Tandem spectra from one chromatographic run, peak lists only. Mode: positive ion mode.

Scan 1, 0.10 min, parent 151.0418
    (75.0441, 27)
    (81.0703, 47)
    (91.0574, 43)
    (93.0544, 43)
    (95.0856, 93)
    (100.9358, 64)
    (109.0645, 39)
    (109.1011, 48)
    (123.0805, 54)
    (151.0412, 100)

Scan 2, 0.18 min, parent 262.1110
    (73.0474, 42)
    (91.0578, 54)
    (121.0573, 3)
    (221.0845, 9)
    (239.0671, 3)
    (239.0949, 100)
    (239.1181, 4)

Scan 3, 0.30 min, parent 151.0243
    (67.0549, 35)
    (81.0705, 29)
    (95.0858, 42)
    (105.0703, 39)
    (109.0653, 28)
    (116.9667, 31)
    (117.9664, 60)
    (123.0804, 46)
    (128.0197, 45)
    (151.0241, 100)

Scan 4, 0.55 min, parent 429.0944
    (123.0650, 4)
    (124.9116, 4)
    (132.0033, 9)
    (149.0298, 13)
    (191.0408, 12)
    (276.0923, 12)
    (293.1194, 100)
    (315.0988, 4)

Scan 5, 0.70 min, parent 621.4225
    (71.0401, 1)
    (74.0970, 100)
    (147.1855, 11)
    (182.9539, 1)
    (183.1622, 65)
    (185.1592, 13)
    (303.3369, 3)
    (325.9204, 1)
    (378.3671, 2)
    (559.2972, 1)

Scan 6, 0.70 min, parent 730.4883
    (74.0970, 100)
    (147.1857, 16)
    (183.1624, 99)
    (185.1595, 20)
    (220.1312, 1)
    (223.1107, 3)
    (292.2284, 4)
    (294.2265, 2)
    (401.2934, 3)
    (449.2837, 1)

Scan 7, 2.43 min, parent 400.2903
    (74.0970, 100)
    (90.9025, 6)
    (151.8974, 6)
    (218.8162, 22)
    (303.3288, 7)
    (388.7940, 6)

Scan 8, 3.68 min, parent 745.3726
    (144.0808, 29)
    (212.1282, 16)
    (224.1277, 2)
    (355.2013, 100)

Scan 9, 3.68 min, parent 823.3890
    (58.9934, 2)
    (144.0808, 25)
    (212.1283, 15)
    (229.8788, 2)
    (233.1267, 2)
    (355.2014, 100)

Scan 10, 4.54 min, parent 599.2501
    (301.1308, 8)
    (303.3177, 15)
    (305.1284, 7)
    (331.1443, 7)
    (332.1523, 7)
    (394.1533, 7)
    (406.1537, 10)
    (466.1738, 12)
    (555.2224, 19)
    (599.2491, 100)

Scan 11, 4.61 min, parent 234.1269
    (195.0205, 6)
    (204.0812, 12)
    (205.0886, 59)
    (210.9560, 12)
    (218.1546, 24)
    (219.1027, 14)
    (222.9177, 6)
    (234.1275, 100)

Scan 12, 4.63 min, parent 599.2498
    (217.2251, 10)
    (331.1459, 5)
    (394.1552, 5)
    (406.1547, 9)
    (466.1759, 21)
    (471.1764, 10)
    (497.1943, 6)
    (555.2227, 19)
    (581.2407, 8)
    (599.2501, 100)

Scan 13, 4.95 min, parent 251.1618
    (59.0497, 25)
    (63.0883, 5)
    (88.8968, 6)
    (93.9434, 6)
    (95.0862, 5)
    (96.0135, 6)
    (213.9824, 7)
    (217.2058, 34)
    (227.9979, 23)
    (251.1617, 100)

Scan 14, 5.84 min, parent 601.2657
    (198.0550, 100)
    (212.0708, 96)
    (217.8309, 12)
    (249.1383, 13)
    (287.0820, 65)
    (315.0759, 21)
    (347.1022, 38)
    (408.1721, 22)
    (480.1755, 14)
    (569.2430, 14)

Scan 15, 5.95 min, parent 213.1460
    (88.0766, 4)
    (166.0169, 4)
    (207.9752, 10)
    (213.1459, 100)

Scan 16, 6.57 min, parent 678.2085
    (138.0523, 5)
    (251.1366, 6)
    (303.3326, 14)
    (326.9929, 10)
    (348.1894, 10)
    (370.0350, 100)
    (376.1842, 9)
    (538.1146, 7)
    (635.1655, 18)
    (678.2086, 11)

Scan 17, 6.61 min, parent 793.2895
    (65.8839, 3)
    (74.0971, 10)
    (140.0682, 100)
    (303.3390, 6)

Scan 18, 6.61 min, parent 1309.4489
    (181.1338, 32)
    (291.1702, 100)
    (301.0352, 85)
    (303.0319, 76)
    (355.0441, 25)
    (357.0417, 25)
    (383.0392, 69)
    (385.0372, 69)
    (636.2179, 34)
    (638.2179, 32)

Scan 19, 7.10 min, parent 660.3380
    (57.0706, 13)
    (74.0970, 100)
    (103.1181, 1)
    (191.9067, 1)
    (216.8922, 10)
    (303.3087, 2)
    (303.3409, 3)
    (345.7929, 2)

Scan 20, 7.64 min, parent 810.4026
    (100.0758, 9)
    (223.7566, 4)
    (396.2238, 8)
    (543.2950, 34)
    (571.2831, 5)
    (588.3118, 17)
    (610.2941, 8)
    (713.6331, 4)
    (724.3975, 11)
    (742.4147, 100)

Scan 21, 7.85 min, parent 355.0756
    (59.9566, 5)
    (69.0341, 100)
    (137.8900, 6)
    (165.0549, 95)
    (217.0076, 81)
    (218.8054, 16)
    (287.0495, 48)
    (355.0739, 18)

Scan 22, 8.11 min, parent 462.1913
    (57.0706, 10)
    (74.0970, 100)
    (107.0495, 17)
    (227.0700, 1)
    (255.0652, 81)
    (389.1018, 79)

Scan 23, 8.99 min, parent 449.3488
    (57.0705, 10)
    (74.0970, 100)
    (94.0621, 1)
    (209.1288, 3)
    (292.2008, 4)
    (293.1855, 5)
    (302.1868, 8)
    (376.2592, 99)
    (394.2693, 2)
    (449.3494, 3)

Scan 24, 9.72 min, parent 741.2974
    (294.1405, 41)
    (299.0178, 64)
    (303.3132, 43)
    (303.3455, 33)
    (343.0072, 95)
    (405.2089, 49)
    (474.2022, 71)
    (541.2404, 33)
    (584.2806, 33)
    (630.2872, 100)

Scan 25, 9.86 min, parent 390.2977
    (67.9560, 4)
    (74.0971, 16)
    (124.0403, 4)
    (303.3401, 7)
    (390.2998, 100)

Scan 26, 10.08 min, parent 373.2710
    (74.0970, 7)
    (129.9879, 5)
    (206.8634, 5)
    (303.3219, 11)
    (373.2715, 100)

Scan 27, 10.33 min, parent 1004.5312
    (174.0502, 12)
    (209.0419, 10)
    (213.0370, 9)
    (214.0454, 15)
    (345.2039, 11)
    (397.2349, 27)
    (409.2344, 22)
    (429.2612, 25)
    (636.3099, 19)
    (936.5430, 100)

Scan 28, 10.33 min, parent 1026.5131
    (174.0502, 18)
    (202.0453, 15)
    (213.0378, 12)
    (214.0439, 14)
    (303.3253, 9)
    (397.2344, 100)
    (419.2165, 24)
    (429.2614, 37)
    (451.2405, 12)
    (636.3104, 23)

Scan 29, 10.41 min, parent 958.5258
    (174.0503, 68)
    (202.0449, 20)
    (213.0372, 51)
    (214.0453, 79)
    (397.2354, 100)
    (419.2162, 19)
    (427.2463, 15)
    (429.2614, 97)
    (574.3109, 16)
    (636.3126, 59)

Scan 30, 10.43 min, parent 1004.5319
    (174.0506, 20)
    (213.0371, 14)
    (214.0455, 15)
    (217.8465, 15)
    (397.2363, 26)
    (409.2365, 20)
    (427.2458, 12)
    (429.2624, 27)
    (636.3087, 26)
    (936.5442, 100)

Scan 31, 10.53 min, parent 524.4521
    (57.0705, 8)
    (74.0970, 100)
    (184.8889, 15)
    (217.1814, 6)
    (252.8759, 16)
    (303.3120, 11)
    (303.3466, 6)
    (431.8356, 5)

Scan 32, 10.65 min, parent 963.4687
    (139.0728, 4)
    (183.0628, 4)
    (217.1357, 15)
    (303.3346, 4)
    (327.1908, 4)
    (449.2578, 4)
    (689.3973, 3)
    (751.4071, 13)
    (807.4196, 5)
    (895.4813, 100)

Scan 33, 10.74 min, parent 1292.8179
    (136.0873, 4)
    (575.3889, 3)
    (646.4242, 4)
    (787.5348, 3)
    (1084.7465, 11)
    (1112.7408, 26)
    (1134.7219, 42)
    (1196.8330, 5)
    (1206.8221, 6)
    (1224.8307, 100)

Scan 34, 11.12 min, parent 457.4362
    (57.0708, 5)
    (59.9608, 5)
    (74.0970, 100)
    (164.8231, 5)
    (303.3204, 9)
    (401.2240, 8)

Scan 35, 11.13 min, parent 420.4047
    (51.9832, 3)
    (57.0705, 14)
    (71.0862, 5)
    (74.0970, 100)
    (89.9093, 3)
    (149.0231, 4)
    (284.1531, 3)
    (303.3298, 5)
    (325.2116, 3)
    (390.4298, 3)

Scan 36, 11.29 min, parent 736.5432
    (57.0705, 15)
    (74.0971, 100)
    (217.2227, 29)
    (303.3068, 5)
    (303.3413, 10)
    (383.1409, 6)
    (495.2624, 6)
    (537.6091, 5)
    (681.6921, 5)
    (689.3561, 5)

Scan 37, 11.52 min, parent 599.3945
    (57.0343, 13)
    (85.0290, 20)
    (107.0858, 32)
    (109.1016, 19)
    (121.1014, 14)
    (123.0809, 21)
    (125.0963, 36)
    (149.0961, 100)
    (161.0959, 17)
    (599.3890, 53)

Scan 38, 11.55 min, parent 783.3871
    (71.9591, 6)
    (109.0602, 6)
    (185.1173, 6)
    (227.0271, 6)
    (288.7536, 6)
    (495.2685, 19)
    (513.2787, 20)
    (535.2610, 17)
    (715.3995, 100)
    (737.3826, 51)

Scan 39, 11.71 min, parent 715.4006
    (64.9781, 5)
    (74.0971, 10)
    (218.0892, 11)
    (218.1145, 7)
    (303.3158, 4)
    (442.0153, 4)
    (446.5368, 4)
    (697.3848, 10)
    (715.3998, 100)

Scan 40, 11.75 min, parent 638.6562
    (57.0706, 11)
    (74.0971, 34)
    (281.2952, 26)
    (282.2792, 100)
    (299.3053, 19)
    (303.3279, 12)
    (309.3265, 31)
    (310.3108, 90)
    (327.3369, 26)
    (565.5672, 8)

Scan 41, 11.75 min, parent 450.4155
    (57.0706, 8)
    (74.0970, 100)
    (108.9078, 5)
    (120.8987, 5)
    (182.9273, 5)
    (216.7595, 11)
    (216.7852, 24)
    (303.3384, 6)
    (323.1419, 5)

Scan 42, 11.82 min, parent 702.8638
    (89.0599, 3)
    (90.9772, 71)
    (125.0961, 3)
    (158.9642, 68)
    (220.1590, 3)
    (220.1817, 3)
    (226.9141, 2)
    (226.9516, 100)
    (294.9388, 2)
    (362.9253, 6)

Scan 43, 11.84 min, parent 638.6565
    (74.0970, 41)
    (281.2955, 20)
    (282.2785, 83)
    (299.3056, 27)
    (303.3347, 15)
    (309.3265, 21)
    (310.3102, 100)
    (311.2949, 6)
    (327.3369, 19)
    (565.5662, 11)

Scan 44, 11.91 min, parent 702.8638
    (64.9783, 2)
    (74.0968, 2)
    (89.0603, 2)
    (90.9771, 70)
    (158.9642, 70)
    (226.9515, 100)
    (294.9391, 2)
    (303.3142, 2)
    (362.9265, 6)
    (635.1461, 1)

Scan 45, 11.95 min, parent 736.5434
    (57.0706, 12)
    (74.0970, 100)
    (327.0778, 2)
    (383.1408, 5)
    (439.2029, 6)
    (495.2659, 11)
    (551.3291, 6)
    (607.3914, 4)
    (663.4500, 1)

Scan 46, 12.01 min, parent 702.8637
    (74.0968, 3)
    (87.0806, 1)
    (89.0598, 1)
    (90.9771, 68)
    (125.0963, 3)
    (158.9641, 61)
    (226.9515, 100)
    (294.9391, 2)
    (303.3276, 2)
    (362.9265, 5)

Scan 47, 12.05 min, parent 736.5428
    (57.0705, 15)
    (74.0970, 100)
    (90.9772, 2)
    (327.0779, 2)
    (383.1414, 4)
    (439.2017, 7)
    (495.2657, 11)
    (551.3284, 6)
    (607.3898, 4)
    (663.4489, 1)

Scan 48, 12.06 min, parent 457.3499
    (56.9904, 5)
    (74.0969, 7)
    (98.0725, 5)
    (108.0890, 6)
    (168.8004, 5)
    (184.8881, 11)
    (184.9782, 9)
    (303.3394, 10)
    (457.3524, 100)

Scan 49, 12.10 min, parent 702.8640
    (74.0971, 3)
    (90.9772, 69)
    (158.9641, 57)
    (226.9515, 100)
    (294.9395, 3)
    (303.3113, 1)
    (303.3428, 1)
    (362.9268, 5)

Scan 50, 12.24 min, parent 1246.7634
    (90.9771, 23)
    (158.9642, 35)
    (226.9260, 4)
    (226.9515, 100)
    (294.9376, 7)
    (362.9254, 36)
    (430.9134, 38)
    (498.9011, 11)
    (566.8890, 7)
    (770.8394, 3)

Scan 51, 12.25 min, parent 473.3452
    (64.9781, 15)
    (74.0969, 10)
    (132.9878, 12)
    (221.9331, 5)
    (336.9879, 5)
    (473.3462, 100)

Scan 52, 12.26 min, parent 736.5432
    (57.0706, 12)
    (64.9780, 5)
    (74.0970, 100)
    (90.9771, 9)
    (158.9647, 5)
    (218.2281, 20)
    (226.9523, 12)
    (439.2060, 6)
    (462.7111, 5)
    (495.2659, 9)

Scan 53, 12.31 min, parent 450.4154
    (51.9325, 6)
    (57.0707, 8)
    (74.0970, 100)
    (100.8840, 5)
    (217.1820, 19)
    (217.2077, 16)
    (303.3394, 9)

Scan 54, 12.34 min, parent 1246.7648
    (90.9771, 22)
    (158.9641, 40)
    (226.9517, 100)
    (294.9386, 5)
    (303.3170, 2)
    (362.9266, 33)
    (430.9139, 37)
    (498.8999, 8)
    (566.8903, 5)
    (887.0534, 2)

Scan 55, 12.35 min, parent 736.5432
    (57.0705, 13)
    (74.0970, 100)
    (90.9771, 10)
    (158.9632, 6)
    (218.2112, 18)
    (226.9506, 14)
    (303.3374, 6)
    (327.0792, 7)
    (383.1407, 5)
    (495.2624, 12)

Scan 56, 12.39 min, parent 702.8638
    (90.9771, 72)
    (158.9641, 63)
    (226.9515, 100)
    (226.9785, 1)
    (294.9388, 3)
    (303.3129, 1)
    (362.9255, 4)

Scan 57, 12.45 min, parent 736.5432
    (57.0705, 12)
    (74.0970, 100)
    (90.9771, 19)
    (158.9635, 12)
    (221.2038, 15)
    (226.9516, 16)
    (439.1996, 9)

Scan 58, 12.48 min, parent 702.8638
    (90.9771, 73)
    (158.9641, 60)
    (226.9515, 100)
    (294.9384, 3)
    (362.9265, 6)

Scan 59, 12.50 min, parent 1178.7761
    (90.9771, 25)
    (126.9098, 2)
    (158.9641, 34)
    (226.9515, 100)
    (294.9391, 7)
    (303.3152, 3)
    (362.9263, 30)
    (430.9140, 27)
    (498.9001, 6)
    (566.8840, 2)

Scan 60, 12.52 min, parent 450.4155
    (57.0705, 9)
    (74.0970, 100)
    (87.0503, 5)
    (185.0887, 6)
    (218.7557, 11)
    (218.7815, 17)
    (303.3241, 7)
    (314.2765, 6)
    (428.8970, 6)

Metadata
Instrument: Q Exactive HF
Preparation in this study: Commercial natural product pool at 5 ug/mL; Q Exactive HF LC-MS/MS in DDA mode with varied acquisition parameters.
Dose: 5 ug/mL
Method: DDA, Top 10
Material: commercial natural products pool
Study: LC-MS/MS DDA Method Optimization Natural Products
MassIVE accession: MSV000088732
